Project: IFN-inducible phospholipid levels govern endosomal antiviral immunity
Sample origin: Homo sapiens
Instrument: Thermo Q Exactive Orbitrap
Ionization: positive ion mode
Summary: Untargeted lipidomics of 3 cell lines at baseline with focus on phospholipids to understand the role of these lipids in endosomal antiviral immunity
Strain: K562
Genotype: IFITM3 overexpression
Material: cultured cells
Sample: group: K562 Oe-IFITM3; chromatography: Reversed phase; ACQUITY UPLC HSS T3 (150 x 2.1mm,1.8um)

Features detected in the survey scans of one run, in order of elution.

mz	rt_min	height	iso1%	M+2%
193.1589	3.95	5.8e3	-	-
240.9161	3.95	5.6e3	-	-
204.0900	3.97	5.8e3	-	-
238.0360	3.97	5.7e3	-	-
155.1481	3.98	1.9e4	-	-
141.1332	3.98	1.2e4	-	-
466.1756	3.98	6.5e3	-	-
179.0639	3.98	6.4e3	-	-
213.1852	4.00	7.2e3	-	-
690.4992	4.00	6.5e3	-	-
136.0217	4.00	6.0e3	-	-
149.0599	4.00	5.7e3	-	-
284.8889	4.01	8.8e3	-	-
182.1654	4.01	6.6e3	-	-
238.2279	4.01	6.1e3	-	-
266.2115	4.01	5.7e3	-	-
186.9121	4.03	1.2e4	-	-
155.1629	4.03	8.1e3	-	-
140.0683	4.03	7.4e3	-	-
141.1461	4.03	6.4e3	-	-
155.1487	4.04	1.8e4	-	-
546.3737	4.04	7.0e3	-	-
257.2669	4.04	6.8e3	-	-
387.1799	4.04	6.4e3	-	-
178.1591	4.04	6.2e3	-	-
384.3342	4.04	6.1e3	-	-
257.0211	4.04	5.8e3	-	-
240.2323	4.06	7.4e4	17	-
257.2112	4.06	5.7e3	-	-
421.3355	4.07	1.0e4	-	-
646.4735	4.07	8.3e3	-	-
132.1809	4.07	6.1e3	-	-
202.1289	4.07	5.8e3	-	-
189.1387	4.07	5.7e3	-	-
141.1334	4.09	1.0e4	-	-
232.1447	4.09	6.4e3	-	-
602.4476	4.10	1.3e4	-	-
235.2013	4.10	6.3e3	-	-
281.9426	4.12	6.8e3	-	-
185.1175	4.12	6.1e3	-	-
240.9162	4.12	5.8e3	-	-
198.1604	4.12	5.8e3	-	-
126.0915	4.13	7.8e3	-	-
156.0788	4.13	6.1e3	-	-
327.0782	4.15	8.2e3	-	-
169.1774	4.15	8.1e3	-	-
290.2691	4.16	3.9e4	20	-
558.4215	4.16	1.8e4	31	-
300.9135	4.16	1.1e4	-	-
524.3608	4.16	6.6e3	-	-
229.1801	4.16	6.3e3	-	-
179.0479	4.16	5.8e3	-	-
141.1326	4.18	1.1e4	-	-
237.2215	4.18	6.2e3	-	-
247.0040	4.19	7.9e3	-	-
126.0915	4.19	6.8e3	-	-
177.1388	4.19	6.8e3	-	-
155.1488	4.21	1.5e4	-	-
514.3955	4.22	2.0e4	29	-
291.2432	4.22	1.2e4	-	-
144.9823	4.22	7.0e3	-	-
211.1442	4.22	6.8e3	-	-
660.4877	4.22	6.1e3	-	-
142.9913	4.25	9.2e3	-	-
164.1436	4.25	7.7e3	-	-
187.1265	4.25	5.9e3	-	-
243.1955	4.25	5.9e3	-	-
184.0569	4.25	5.6e3	-	-
221.1538	4.28	7.8e3	-	-
227.2118	4.28	7.4e3	-	-
470.3691	4.30	2.0e4	30	-
193.1225	4.30	5.9e3	-	-
166.1228	4.31	8.3e3	-	-
502.3478	4.31	7.9e3	-	-
183.1130	4.31	7.7e3	-	-
164.9207	4.31	6.2e3	-	-
141.0916	4.34	7.4e3	-	-
238.0359	4.34	8.0e3	-	-
204.1749	4.34	6.6e3	-	-
225.1964	4.34	6.4e3	-	-
221.1174	4.37	7.9e3	-	-
302.1445	4.37	5.9e3	-	-
275.2583	4.37	2.4e4	-	-
278.1276	4.37	5.7e3	-	-
426.3427	4.40	2.1e4	-	-
180.9040	4.40	1.1e4	-	-
180.0449	4.40	6.9e3	-	-
218.1906	4.40	6.8e3	-	-
216.1597	4.40	5.6e3	-	-
270.3156	4.43	1.9e4	-	-
382.3165	4.43	1.6e4	-	-
185.1175	4.43	5.6e3	-	-
319.2844	4.43	4.5e4	-	-
416.2676	4.43	4.4e4	-	-
336.3108	4.43	3.8e4	-	-
337.0750	4.43	2.0e4	-	-
155.1480	4.43	1.8e4	-	-
184.1333	4.43	6.6e3	-	-
477.1060	4.43	6.2e3	-	-
196.0041	4.43	5.7e3	-	-
357.1471	4.46	3.8e4	23	-
163.0754	4.46	3.4e4	-	-
223.0638	4.46	3.4e4	-	-
343.1542	4.46	2.3e4	-	-
556.4421	4.46	1.8e4	-	-
297.0826	4.46	1.6e4	-	-
365.1361	4.46	1.1e4	-	-
127.1193	4.46	6.7e3	-	-
171.1017	4.46	6.1e3	-	-
460.2940	4.46	5.9e4	-	-
468.3900	4.46	3.1e4	-	-
380.3371	4.46	2.9e4	-	-
512.4162	4.46	2.4e4	-	-
401.2071	4.46	1.9e4	-	-
360.1804	4.46	7.9e3	-	-
520.3327	4.46	7.2e3	-	-
305.1573	4.46	6.5e3	-	-
142.1446	4.46	5.7e3	-	-
504.3204	4.49	3.1e4	-	-
424.3633	4.49	3.1e4	-	-
192.0068	4.49	5.6e3	-	-
429.2895	4.49	9.5e3	-	-
446.2364	4.49	6.7e3	-	-
516.2080	4.49	6.2e3	-	-
132.1332	4.52	1.8e4	-	-
318.3005	4.52	1.1e4	-	-
321.2637	4.52	1.0e4	-	-
285.2902	4.52	7.7e3	-	-
168.1578	4.52	6.2e3	-	-
282.9496	4.52	6.0e3	-	-
265.2163	4.55	1.1e4	-	-
704.5151	4.55	8.3e3	-	-
169.1773	4.56	8.6e3	-	-
241.0258	4.56	8.4e3	-	-
219.1746	4.58	1.2e4	-	-
183.1938	4.58	6.1e3	-	-
421.3353	4.59	9.4e3	-	-
196.1811	4.59	6.6e3	-	-
178.1591	4.59	6.2e3	-	-
634.4254	4.59	5.9e3	-	-
288.2535	4.61	2.2e4	-	-
660.4899	4.61	1.6e4	-	-
363.9551	4.61	8.2e3	-	-
202.0004	4.61	6.6e3	-	-
227.1643	4.61	6.3e3	-	-
208.2102	4.61	5.7e3	-	-
752.5153	4.62	1.0e4	-	-
440.2679	4.65	2.4e4	-	-
708.4893	4.65	1.6e4	-	-
576.3747	4.65	7.9e3	-	-
238.2280	4.65	6.7e3	-	-
616.4632	4.67	2.5e4	-	-
132.1811	4.67	7.0e3	-	-
205.1107	4.67	6.2e3	-	-
207.1381	4.67	6.1e3	-	-
155.2083	4.67	5.8e3	-	-
235.1696	4.68	1.4e4	-	-
612.4134	4.68	1.1e4	-	-
495.4271	4.68	9.9e3	-	-
433.0048	4.68	7.8e3	-	-
179.0479	4.68	7.4e3	-	-
502.3740	4.68	6.9e3	-	-
257.2670	4.68	6.7e3	-	-
474.2684	4.68	6.1e3	-	-
202.1591	4.68	6.1e3	-	-
302.9742	4.68	5.7e3	-	-
169.1775	4.70	7.8e3	-	-
183.1941	4.70	7.2e3	-	-
317.1151	4.70	6.8e3	-	-
664.4630	4.71	2.3e4	-	-
223.1694	4.71	1.1e4	-	-
590.3989	4.71	9.8e3	90	-
216.0910	4.71	9.3e3	-	-
292.8760	4.71	5.9e3	-	-
199.1331	4.71	5.7e3	-	-
572.4372	4.73	3.8e4	29	-
141.1461	4.73	6.1e3	-	-
277.2163	4.74	6.7e3	-	-
400.3506	4.74	6.1e3	-	-
239.9416	4.74	5.6e3	-	-
253.1802	4.76	6.4e3	-	-
235.2502	4.76	6.3e3	-	-
156.0092	4.76	5.7e3	-	-
313.1435	4.77	3.5e4	-	-
568.3876	4.77	1.7e4	65	-
335.1255	4.77	1.4e4	-	-
283.2268	4.77	7.8e3	-	-
466.1754	4.77	7.2e3	-	-
204.1749	4.77	6.1e3	-	-
620.4369	4.79	2.6e4	-	-
218.9845	4.79	7.2e3	-	-
156.0789	4.79	6.3e3	-	-
528.4110	4.80	4.8e4	23	-
546.3742	4.80	1.9e4	82	-
207.1383	4.80	6.7e3	-	-
251.2601	4.80	6.5e3	-	-
169.1642	4.83	8.2e3	-	-
170.2265	4.83	7.4e3	-	-
180.0451	4.83	6.2e3	-	-
384.3343	4.83	6.0e3	-	-
